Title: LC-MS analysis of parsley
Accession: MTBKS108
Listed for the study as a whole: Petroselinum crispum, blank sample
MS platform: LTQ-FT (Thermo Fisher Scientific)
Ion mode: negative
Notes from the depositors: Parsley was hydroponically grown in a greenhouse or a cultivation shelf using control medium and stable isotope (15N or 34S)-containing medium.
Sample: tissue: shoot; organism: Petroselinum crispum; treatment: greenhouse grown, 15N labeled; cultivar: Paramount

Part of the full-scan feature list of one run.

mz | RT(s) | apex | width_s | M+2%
933.2315 | 2565 | 2.5e5 | 12 | 10
799.3044 | 2565 | 2.2e5 | 16 | 9
781.2700 | 2565 | 1.7e5 | 14 | 10
607.1314 | 2567 | 1.3e5 | 15 | 7
791.3351 | 2569 | 1.5e5 | 11 | 6
829.3489 | 2571 | 9.1e5 | 10 | 8
549.2553 | 2573 | 7.2e5 | 14 | 3
503.2502 | 2573 | 2.7e5 | 10 | -
915.3503 | 2575 | 2.3e5 | 12 | 11
593.2091 | 2575 | 2.3e5 | 18 | -
371.1351 | 2577 | 1.3e5 | 14 | -
695.2194 | 2579 | 1.1e5 | 16 | -
411.0934 | 2581 | 6.2e5 | 22 | 2
367.1036 | 2581 | 4.4e5 | 22 | 1
823.1937 | 2581 | 3.4e5 | 16 | 8
545.1517 | 2581 | 2.2e5 | 18 | 3
511.2398 | 2587 | 4.7e5 | 14 | 3
873.3028 | 2587 | 4.2e5 | 21 | 8
465.2345 | 2587 | 2.6e5 | 14 | -
877.3345 | 2587 | 2.2e5 | 14 | 12
681.1310 | 2589 | 1.5e5 | 17 | 8
547.2393 | 2591 | 1.2e6 | 13 | 2
461.2029 | 2591 | 5.6e5 | 28 | 2
1009.4485 | 2591 | 2.4e5 | 13 | -
959.3392 | 2591 | 2.2e5 | 12 | 12
508.2122 | 2591 | 1.9e5 | 30 | 3
725.1935 | 2591 | 1.7e5 | 21 | 6
507.2083 | 2598 | 8.6e5 | 32 | -
579.1360 | 2600 | 1.1e5 | 14 | -
697.3649 | 2602 | 2.5e5 | 13 | 5
587.1985 | 2602 | 2.3e5 | 13 | 4
609.1465 | 2603 | 1.5e5 | 16 | 5
589.1769 | 2607 | 7.8e5 | 13 | -
549.2555 | 2607 | 4.3e5 | 15 | 3
761.2510 | 2607 | 3.1e5 | 13 | 7
591.1931 | 2607 | 2.3e5 | 21 | -
385.1144 | 2607 | 2.3e5 | 19 | -
503.2503 | 2607 | 1.6e5 | 13 | -
1109.3710 | 2607 | 1.6e5 | 10 | 17
1085.3873 | 2607 | 1.1e5 | 13 | 19
565.1923 | 2609 | 1.5e6 | 17 | 3
859.4186 | 2611 | 1.3e5 | 52 | -
641.3030 | 2613 | 2.3e5 | 14 | 6
501.2377 | 2617 | 2.0e5 | 14 | 4
643.2244 | 2619 | 1.2e5 | 13 | 7
521.2033 | 2619 | 1.1e5 | 15 | -
567.2086 | 2621 | 1.2e5 | 17 | -
469.1349 | 2623 | 1.7e6 | 20 | 1
939.2765 | 2623 | 3.2e5 | 16 | 13
857.4028 | 2623 | 1.1e5 | 35 | 4
577.2902 | 2628 | 1.3e5 | 14 | -
609.1464 | 2630 | 1.1e5 | 16 | 4
695.3491 | 2635 | 2.2e5 | 20 | -
695.1825 | 2637 | 1.8e5 | 14 | 5
741.1877 | 2637 | 1.7e5 | 14 | 7
473.1668 | 2644 | 1.2e5 | 13 | -
573.1829 | 2646 | 1.1e5 | 13 | -
547.2395 | 2651 | 7.7e5 | 16 | 3
857.3454 | 2653 | 1.3e5 | 14 | 7
497.1664 | 2655 | 4.6e5 | 13 | 2
565.1930 | 2655 | 2.3e5 | 13 | 3
697.3649 | 2655 | 2.0e5 | 18 | -
311.1140 | 2657 | 1.2e5 | 17 | -
465.2709 | 2664 | 1.9e5 | 13 | -
545.2640 | 2666 | 1.4e5 | 13 | 3
579.1357 | 2668 | 2.8e5 | 13 | 3
621.3160 | 2670 | 1.2e5 | 13 | -
431.1561 | 2675 | 2.7e5 | 14 | -
347.1172 | 2675 | 2.2e5 | 23 | 3
547.2401 | 2675 | 1.1e5 | 16 | -
695.1465 | 2687 | 1.2e5 | 16 | 6
675.1768 | 2691 | 1.0e6 | 15 | 5
383.1352 | 2691 | 1.1e5 | 13 | -
785.1923 | 2695 | 7.5e5 | 14 | 7
815.2039 | 2695 | 2.4e5 | 12 | 9
509.2245 | 2697 | 1.4e5 | 14 | -
679.1469 | 2697 | 1.3e5 | 12 | 6
603.1571 | 2699 | 1.1e5 | 16 | 6
463.1825 | 2701 | 1.9e5 | 14 | -
921.4341 | 2701 | 1.8e5 | 14 | 14
549.2548 | 2703 | 2.0e6 | 14 | 2
503.2496 | 2703 | 9.2e5 | 14 | 2
687.2139 | 2703 | 1.2e5 | 14 | 7
967.4387 | 2703 | 1.1e5 | 12 | 15
615.1933 | 2705 | 1.6e5 | 18 | 4
811.1933 | 2707 | 3.5e5 | 34 | -
919.4183 | 2707 | 1.3e5 | 12 | -
503.1776 | 2709 | 1.6e5 | 14 | -
457.1719 | 2709 | 1.4e5 | 12 | -
629.1725 | 2713 | 1.0e5 | 14 | -
487.1824 | 2715 | 1.6e5 | 16 | -
431.0986 | 2717 | 2.0e5 | 12 | -
845.2139 | 2717 | 1.8e5 | 18 | 11
395.1925 | 2719 | 3.6e5 | 14 | -
781.2275 | 2719 | 2.4e5 | 14 | 8
815.2033 | 2721 | 4.5e5 | 22 | 9
565.1565 | 2721 | 2.6e5 | 14 | -
441.1980 | 2721 | 2.1e5 | 14 | 2
1019.4552 | 2723 | 1.0e5 | 16 | 13
693.1297 | 2725 | 6.9e5 | 12 | 5
547.1672 | 2725 | 2.4e5 | 14 | -
501.1617 | 2725 | 1.4e5 | 14 | -
649.1412 | 2725 | 1.2e5 | 12 | -
375.1664 | 2725 | 1.0e5 | 14 | -
812.1970 | 2727 | 1.1e5 | 34 | -
761.3240 | 2729 | 1.3e5 | 10 | 8
933.3241 | 2729 | 1.1e5 | 12 | -
863.3179 | 2733 | 1.0e6 | 10 | 9
387.1662 | 2733 | 9.8e5 | 12 | 1
433.1722 | 2733 | 1.4e5 | 19 | -
431.1565 | 2733 | 1.2e5 | 12 | -
843.2552 | 2737 | 3.4e6 | 12 | 8
695.1475 | 2737 | 1.4e5 | 17 | -
281.0921 | 2737 | 1.2e5 | 11 | -
367.1036 | 2739 | 1.9e6 | 19 | 1
156.3805 | 2739 | 3.3e5 | 9 | -
293.7523 | 2739 | 3.1e5 | 7 | -
234.5679 | 2739 | 2.0e5 | 13 | -
1255.3617 | 2739 | 1.2e5 | 15 | 26
313.1004 | 2739 | 1.2e5 | 7 | -
823.1929 | 2741 | 3.8e6 | 15 | 8
901.2967 | 2741 | 3.1e6 | 15 | 9
411.0935 | 2741 | 2.0e6 | 17 | 1
234.5697 | 2741 | 2.4e5 | 20 | -
1313.4022 | 2741 | 1.4e5 | 13 | 38
274.4044 | 2741 | 1.2e5 | 15 | -
1107.2490 | 2741 | 1.1e5 | 13 | 25
881.2345 | 2744 | 1.1e7 | 16 | 12
440.6258 | 2744 | 2.5e5 | 14 | -
440.6185 | 2744 | 2.2e5 | 16 | -
1293.3407 | 2744 | 2.0e5 | 14 | 26
665.1369 | 2744 | 2.0e5 | 15 | -
1135.2810 | 2744 | 1.5e5 | 14 | 18
1165.2924 | 2744 | 1.4e5 | 11 | 20
1077.2391 | 2744 | 1.2e5 | 13 | 20
469.1351 | 2746 | 1.1e7 | 16 | 1
939.2764 | 2746 | 9.8e6 | 13 | 14
156.3805 | 2746 | 4.2e5 | 9 | -
313.1007 | 2746 | 3.7e5 | 9 | -
469.6479 | 2746 | 2.2e5 | 11 | -
469.6396 | 2746 | 2.0e5 | 13 | -
1351.3824 | 2746 | 1.9e5 | 14 | 27
829.2786 | 2748 | 1.2e5 | 13 | -
887.3195 | 2748 | 1.1e5 | 16 | -
1033.2804 | 2750 | 2.9e6 | 11 | 14
975.2391 | 2750 | 2.4e6 | 11 | 10
1445.3870 | 2750 | 1.1e5 | 9 | 31
1080.2864 | 2753 | 1.5e5 | 11 | -
1051.2653 | 2753 | 1.5e5 | 13 | -
1362.3618 | 2753 | 1.2e5 | 9 | -
1333.3406 | 2755 | 1.2e5 | 25 | -
995.3032 | 2763 | 1.2e6 | 16 | 14
1127.2841 | 2768 | 2.2e6 | 27 | 14
1127.7880 | 2768 | 7.1e5 | 27 | -
1173.2935 | 2768 | 2.4e5 | 27 | 24
845.2143 | 2771 | 8.0e5 | 27 | -
1409.3615 | 2771 | 3.7e5 | 25 | -
509.2246 | 2773 | 1.9e5 | 14 | -
563.1399 | 2776 | 6.9e6 | 34 | 3
609.1454 | 2776 | 1.9e6 | 34 | 4
187.7164 | 2776 | 2.6e5 | 25 | -
1029.3463 | 2776 | 1.8e5 | 14 | 16
465.1983 | 2776 | 1.5e5 | 16 | -
281.5734 | 2778 | 1.5e5 | 31 | -
281.5705 | 2778 | 1.1e5 | 30 | -
991.2719 | 2784 | 1.0e6 | 15 | 14
487.1827 | 2784 | 1.1e5 | 17 | -
383.1351 | 2789 | 5.4e5 | 17 | 1
855.2569 | 2789 | 4.7e5 | 13 | 8
1021.2826 | 2795 | 6.4e5 | 13 | 13
1157.3004 | 2795 | 2.5e5 | 19 | 22
639.1558 | 2799 | 1.1e6 | 17 | 4
1233.3119 | 2799 | 6.8e5 | 13 | 20
1187.3102 | 2799 | 3.4e5 | 13 | 25
1041.2520 | 2799 | 1.2e5 | 13 | 14
447.0938 | 2799 | 1.1e5 | 17 | -
543.1724 | 2802 | 1.7e5 | 15 | 3
1063.2947 | 2804 | 1.6e5 | 12 | 16
593.2088 | 2806 | 1.5e5 | 14 | 7
469.1354 | 2808 | 3.1e5 | 18 | 1
665.1347 | 2813 | 1.2e6 | 12 | -
621.1458 | 2813 | 5.6e5 | 12 | -
843.4230 | 2813 | 1.9e5 | 18 | 11
1259.2938 | 2815 | 2.6e5 | 14 | 28
695.1462 | 2815 | 1.5e5 | 12 | -
811.1939 | 2815 | 1.3e5 | 14 | 10
489.1981 | 2819 | 1.3e5 | 15 | -
197.7202 | 2821 | 1.8e5 | 11 | -
593.1503 | 2824 | 4.7e6 | 20 | 4
1187.3083 | 2824 | 1.3e6 | 16 | 20
1233.3104 | 2824 | 6.4e5 | 16 | 21
1009.3194 | 2829 | 1.6e5 | 20 | -
667.1512 | 2833 | 1.1e5 | 47 | -
613.2140 | 2837 | 1.1e5 | 17 | 5
479.2136 | 2839 | 3.5e5 | 13 | 2
595.1667 | 2839 | 2.1e5 | 11 | 4
419.1926 | 2841 | 2.3e5 | 13 | -
491.2136 | 2842 | 4.2e5 | 16 | 2
465.1981 | 2842 | 2.9e5 | 13 | -
911.4133 | 2842 | 1.1e5 | 11 | 16
